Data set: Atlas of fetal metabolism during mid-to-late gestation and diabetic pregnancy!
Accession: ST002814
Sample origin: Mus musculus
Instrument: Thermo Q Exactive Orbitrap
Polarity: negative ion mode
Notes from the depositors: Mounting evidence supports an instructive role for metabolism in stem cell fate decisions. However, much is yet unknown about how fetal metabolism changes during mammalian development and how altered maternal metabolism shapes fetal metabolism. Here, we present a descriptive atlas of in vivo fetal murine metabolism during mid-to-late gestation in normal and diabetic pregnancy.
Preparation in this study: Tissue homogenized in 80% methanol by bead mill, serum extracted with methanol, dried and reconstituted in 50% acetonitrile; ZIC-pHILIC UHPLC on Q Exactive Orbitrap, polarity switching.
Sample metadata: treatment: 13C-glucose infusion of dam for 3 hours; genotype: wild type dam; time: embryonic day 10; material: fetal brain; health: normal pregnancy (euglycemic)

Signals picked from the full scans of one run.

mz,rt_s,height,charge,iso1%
511.159,437,5.9e4,-,-
329.123,437,4.9e4,-,-
636.174,437,4.8e4,-,-
135.893,437,4.3e4,-,-
404.112,437,4.1e4,-,-
255.076,437,3.8e4,-,-
361.091,437,3.5e4,-,-
436.112,437,2.8e4,-,-
94.969,437,2.2e4,-,-
152.034,437,2.0e4,-,-
505.105,440,2.3e5,1,18
142.997,440,2.2e5,-,-
310.090,440,1.3e5,-,-
880.148,440,8.5e4,-,-
88.061,440,4.8e4,-,-
314.018,440,4.1e4,-,-
184.987,440,3.5e4,-,-
254.033,440,3.3e4,-,-
281.248,440,3.1e4,-,-
131.058,440,3.1e4,-,-
152.043,440,3.0e4,-,-
761.188,440,2.5e4,-,-
886.202,440,2.5e4,-,-
630.119,443,2.0e5,-,-
163.999,443,1.8e5,-,-
335.094,443,1.5e5,-,-
755.134,443,1.2e5,-,-
182.954,443,8.0e4,-,-
182.970,443,7.0e4,-,-
167.996,443,5.7e4,-,-
112.986,443,5.7e4,-,-
175.060,443,5.4e4,-,-
126.039,443,5.0e4,-,-
228.080,443,4.8e4,-,-
197.974,443,4.1e4,-,-
242.990,443,3.8e4,-,-
278.248,443,3.4e4,-,-
128.006,443,3.0e4,-,-
896.075,443,2.9e4,-,-
185.026,443,2.9e4,-,-
246.961,443,2.6e4,-,-
95.004,443,2.5e4,-,-
185.075,443,2.5e4,-,-
73.567,443,2.1e4,-,-
181.997,443,2.1e4,-,-
123.998,446,2.0e5,-,-
874.094,446,1.9e5,1,27
374.036,446,1.2e5,1,27
999.108,446,9.1e4,-,-
248.917,446,7.6e4,-,-
125.964,446,5.7e4,-,-
125.986,446,4.7e4,-,-
207.989,446,4.4e4,-,-
270.065,446,3.7e4,-,-
272.083,446,2.6e4,-,-
278.001,446,2.4e4,-,-
124.025,449,2.5e5,-,-
298.023,449,2.5e5,-,-
471.069,449,1.1e5,1,25
191.055,449,1.0e5,-,-
349.065,449,8.4e4,1,34
278.998,449,7.6e4,-,-
249.063,449,6.7e4,-,-
202.071,449,6.7e4,-,-
145.106,449,6.5e4,-,-
351.072,449,5.5e4,-,-
309.108,449,5.3e4,-,-
113.023,449,5.0e4,-,-
106.979,449,4.5e4,-,-
190.013,449,4.1e4,-,-
110.007,449,3.9e4,-,-
175.040,449,2.8e4,-,-
173.990,449,2.7e4,-,-
363.073,449,2.6e4,-,-
163.986,449,2.6e4,-,-
102.063,449,2.3e4,-,-
114.956,449,2.1e4,-,-
359.042,452,2.5e5,1,14
270.076,452,2.4e5,-,-
787.115,452,2.3e5,1,29
127.050,452,2.2e5,1,14
540.052,452,2.1e5,1,21
148.070,452,1.9e5,-,-
174.962,452,1.8e5,-,-
665.110,452,1.8e5,1,49
175.049,452,1.7e5,-,-
279.076,452,1.4e5,-,-
123.994,452,1.4e5,-,-
299.032,452,9.1e4,-,-
175.001,452,8.6e4,-,-
73.568,452,8.0e4,-,-
365.035,452,7.9e4,1,37
315.049,452,7.3e4,-,-
358.045,452,7.1e4,-,-
771.061,452,4.7e4,-,-
149.074,452,4.4e4,-,-
170.045,452,4.3e4,-,-
334.044,452,4.1e4,-,-
117.054,452,2.9e4,-,-
254.248,452,2.5e4,-,-
94.989,452,2.2e4,-,-
113.034,455,1.7e5,-,-
190.035,455,1.3e5,-,-
521.032,455,1.1e5,-,-
337.088,455,1.0e5,-,-
121.039,455,8.9e4,-,-
173.044,455,7.2e4,-,-
236.004,455,6.8e4,-,-
319.078,455,6.6e4,-,-
365.135,455,6.6e4,-,-
382.550,455,5.9e4,-,-
646.047,455,5.6e4,-,-
766.107,455,4.7e4,-,-
241.011,455,4.4e4,-,-
349.041,455,4.2e4,-,-
256.060,455,4.1e4,-,-
176.020,455,4.1e4,-,-
188.103,455,3.8e4,-,-
83.012,455,3.0e4,-,-
282.028,455,2.7e4,-,-
95.024,455,1.9e4,-,-
341.050,458,1.8e5,-,-
379.068,458,1.8e5,-,-
387.077,458,1.3e5,-,-
320.065,458,1.1e5,-,-
174.964,458,1.0e5,-,-
350.048,458,9.5e4,-,-
238.019,458,8.5e4,-,-
323.072,458,7.7e4,-,-
357.046,458,6.2e4,-,-
912.130,458,5.7e4,-,-
292.058,458,5.6e4,-,-
396.017,458,5.2e4,-,-
356.975,458,4.8e4,-,-
286.977,458,4.6e4,-,-
378.072,458,4.2e4,-,-
305.062,458,4.2e4,-,-
236.077,458,3.9e4,-,-
111.019,458,3.6e4,-,-
255.008,458,3.5e4,-,-
396.005,458,3.5e4,-,-
175.008,458,3.4e4,-,-
401.945,458,3.3e4,-,-
174.991,458,3.3e4,-,-
411.983,458,2.8e4,-,-
242.097,458,2.6e4,-,-
418.092,458,2.3e4,-,-
113.059,458,2.1e4,-,-
221.076,461,1.9e5,1,21
385.062,461,1.6e5,-,-
175.084,461,1.3e5,-,-
383.045,461,1.2e5,-,-
471.104,461,1.0e5,-,-
556.104,461,8.8e4,-,-
96.976,461,8.5e4,-,-
466.122,461,8.4e4,-,-
569.186,461,6.9e4,-,-
253.001,461,6.8e4,-,-
681.119,461,6.2e4,-,-
321.130,461,5.5e4,-,-
401.056,461,4.7e4,-,-
167.042,461,3.9e4,-,-
394.098,461,3.6e4,-,-
202.119,461,3.4e4,-,-
413.156,461,3.4e4,-,-
359.167,461,3.3e4,-,-
195.059,461,3.0e4,-,-
399.094,461,2.8e4,-,-
174.024,461,2.4e4,-,-
341.108,465,1.5e5,-,-
444.171,465,1.3e5,-,-
264.108,465,1.3e5,-,-
453.072,465,1.2e5,-,-
364.088,465,1.1e5,-,-
377.001,465,8.8e4,-,-
481.099,465,7.0e4,-,-
482.107,465,6.0e4,-,-
174.076,465,3.7e4,-,-
337.077,465,3.6e4,-,-
321.012,465,3.6e4,-,-
182.974,465,3.0e4,-,-
328.058,468,1.6e5,-,-
130.999,468,1.5e5,-,-
613.159,468,1.2e5,-,-
306.219,468,9.3e4,-,-
217.082,468,9.0e4,-,-
272.088,468,7.8e4,-,-
324.093,468,7.8e4,-,-
339.062,468,6.8e4,-,-
306.019,468,6.5e4,-,-
293.042,468,5.9e4,-,-
295.093,468,3.0e4,-,-
289.070,471,2.2e5,1,27
145.049,471,1.3e5,-,-
291.077,471,1.2e5,-,-
521.131,471,1.1e5,-,-
307.114,471,1.1e5,-,-
166.017,471,9.2e4,-,-
193.034,471,7.8e4,-,-
322.077,471,7.6e4,-,-
302.098,471,6.3e4,-,-
168.023,471,5.9e4,-,-
153.531,471,3.8e4,-,-
76.519,471,3.5e4,-,-
99.044,471,3.0e4,-,-
180.029,471,2.9e4,-,-
146.056,474,9.0e4,-,-
204.050,474,7.9e4,-,-
146.031,474,7.3e4,-,-
163.051,474,6.7e4,-,-
144.065,474,5.1e4,-,-
672.208,474,4.5e4,-,-
294.075,474,4.0e4,-,-
316.083,474,4.0e4,-,-
819.260,474,3.7e4,-,-
475.145,474,3.5e4,-,-
292.067,474,3.5e4,-,-
94.991,474,3.3e4,-,-
203.055,474,2.9e4,-,-
201.039,474,1.6e4,-,-
397.114,477,1.9e5,-,-
147.001,477,1.4e5,-,-
146.035,477,9.8e4,-,-
202.062,477,9.0e4,-,-
201.059,477,8.4e4,-,-
146.033,477,6.9e4,-,-
361.101,477,6.6e4,-,-
218.034,477,5.9e4,-,-
317.087,477,5.5e4,-,-
107.044,477,5.4e4,-,-
469.125,477,5.2e4,-,-
305.938,477,5.0e4,-,-
177.031,477,4.5e4,-,-
449.106,477,3.4e4,-,-
214.131,477,3.2e4,-,-
362.104,477,2.7e4,-,-
498.146,477,2.6e4,-,-
158.126,477,2.2e4,-,-
217.034,477,1.9e4,-,-
134.035,480,2.1e5,-,-
365.124,480,1.9e5,-,-
104.061,480,1.9e5,-,-
293.098,480,1.3e5,-,-
548.189,480,1.2e5,-,-
695.243,480,1.2e5,1,42
183.030,480,9.6e4,-,-
295.105,480,9.4e4,-,-
98.972,480,9.4e4,-,-
245.056,480,8.3e4,-,-
226.048,480,8.2e4,-,-
294.101,480,8.0e4,-,-
152.001,480,7.9e4,-,-
149.048,480,7.4e4,-,-
315.080,480,6.5e4,-,-
512.176,480,6.4e4,-,-
105.065,480,6.2e4,-,-
301.114,480,6.0e4,-,-
170.033,480,5.8e4,-,-
844.302,480,5.6e4,-,-
247.093,480,5.3e4,-,-
242.079,480,5.3e4,-,-
296.108,480,5.2e4,-,-
149.103,480,5.1e4,-,-
477.167,480,5.0e4,-,-
337.128,480,5.0e4,-,-
479.174,480,4.6e4,-,-
258.038,480,4.4e4,-,-
209.069,480,3.8e4,-,-
189.039,480,3.5e4,-,-
349.119,480,3.5e4,-,-
357.133,480,3.3e4,-,-
182.929,480,3.1e4,-,-
138.979,480,2.8e4,-,-
185.056,480,2.7e4,-,-
186.025,480,2.7e4,-,-
184.000,480,2.7e4,-,-
470.128,480,2.7e4,-,-
534.159,480,2.6e4,-,-
318.090,480,2.2e4,-,-
110.023,480,1.9e4,-,-
156.029,483,2.3e5,1,9
95.960,483,2.1e5,-,-
96.993,483,1.9e5,-,-
228.063,483,1.8e5,-,-
148.098,483,1.8e5,-,-
244.071,483,1.7e5,-,-
147.095,483,1.4e5,-,-
659.230,483,1.4e5,1,58
146.068,483,1.4e5,-,-
96.957,483,1.4e5,-,-
244.069,483,1.3e5,-,-
244.015,483,1.3e5,-,-
148.045,483,1.1e5,-,-
96.971,483,1.0e5,-,-
146.019,483,9.2e4,-,-
476.164,483,9.0e4,-,-
96.965,483,8.8e4,-,-
351.093,483,7.5e4,1,28
96.971,483,7.1e4,-,-
478.170,483,6.7e4,-,-
244.075,483,6.2e4,-,-
180.951,483,6.0e4,-,-
294.051,483,5.9e4,-,-
842.296,483,5.3e4,-,-
148.043,483,4.9e4,-,-
96.982,483,4.6e4,-,-
148.076,483,4.5e4,-,-
182.123,483,4.4e4,-,-
154.026,483,4.3e4,-,-
423.029,483,2.1e4,-,-
102.063,483,1.9e4,-,-
146.052,486,2.2e5,-,-
166.028,486,2.0e5,1,17
174.031,486,1.6e5,-,-
96.942,486,1.1e5,-,-
96.979,486,1.0e5,-,-
96.959,486,1.0e5,-,-
174.046,486,9.7e4,-,-
174.050,486,7.7e4,-,-
182.971,486,7.5e4,-,-
397.128,486,6.6e4,-,-
283.097,486,4.7e4,-,-
213.016,486,4.6e4,-,-
132.022,486,4.4e4,-,-
169.030,486,4.2e4,-,-
174.052,486,4.0e4,-,-
266.041,486,3.5e4,-,-
182.974,486,3.0e4,-,-
114.018,489,2.5e5,1,13
178.053,489,2.4e5,-,-
175.037,489,1.1e5,-,-
283.104,489,7.4e4,-,-
673.245,489,5.9e4,1,52
490.180,489,5.2e4,-,-
343.090,489,4.4e4,-,-
131.081,489,4.3e4,-,-
382.099,489,2.7e4,-,-
174.032,493,2.1e5,-,-
142.050,493,1.7e5,-,-
132.068,493,1.6e5,-,-
132.012,493,1.5e5,-,-
334.125,493,1.3e5,-,-
182.988,493,9.2e4,-,-
174.070,493,6.8e4,-,-
132.033,493,6.0e4,-,-
316.099,493,5.8e4,-,-
160.114,493,5.6e4,-,-
160.038,493,5.3e4,-,-
317.102,493,5.1e4,-,-
133.026,493,4.9e4,-,-
526.193,493,4.9e4,-,-
174.027,493,4.5e4,-,-
357.106,493,4.5e4,-,-
174.054,493,3.8e4,-,-
134.077,493,3.6e4,-,-
133.016,493,3.3e4,-,-
302.068,493,3.2e4,-,-
170.081,493,1.9e4,-,-
131.034,496,1.9e5,1,11
300.048,496,1.9e5,1,15
174.066,496,1.8e5,-,-
315.095,496,1.5e5,-,-
181.013,496,1.1e5,-,-
182.042,496,9.9e4,-,-
247.039,496,6.4e4,-,-
301.065,496,6.1e4,-,-
116.006,496,5.9e4,-,-
162.957,496,5.7e4,-,-
321.086,496,4.9e4,-,-
89.042,496,4.2e4,-,-
365.109,496,3.9e4,-,-
303.071,496,3.7e4,-,-
236.077,496,3.2e4,-,-
90.046,496,2.3e4,-,-
182.950,496,1.6e4,-,-
131.988,499,1.3e5,-,-
132.012,499,1.2e5,-,-
132.023,499,8.9e4,-,-
154.011,499,8.6e4,-,-
243.098,499,5.8e4,-,-
287.049,499,5.6e4,-,-
191.008,499,4.0e4,-,-
337.077,499,3.6e4,-,-
374.085,499,3.6e4,-,-
186.039,499,2.8e4,-,-
487.098,502,1.6e5,1,20
182.937,502,1.0e5,-,-
366.067,502,9.1e4,-,-
304.044,502,8.9e4,-,-
304.060,502,7.4e4,-,-
190.948,502,6.0e4,-,-
147.009,502,5.0e4,-,-
146.981,502,4.6e4,-,-
354.072,502,4.0e4,-,-
149.033,502,4.0e4,-,-
558.063,502,3.8e4,-,-
129.002,502,3.5e4,-,-
128.979,502,3.3e4,-,-
184.933,502,3.1e4,-,-
144.029,502,2.8e4,-,-
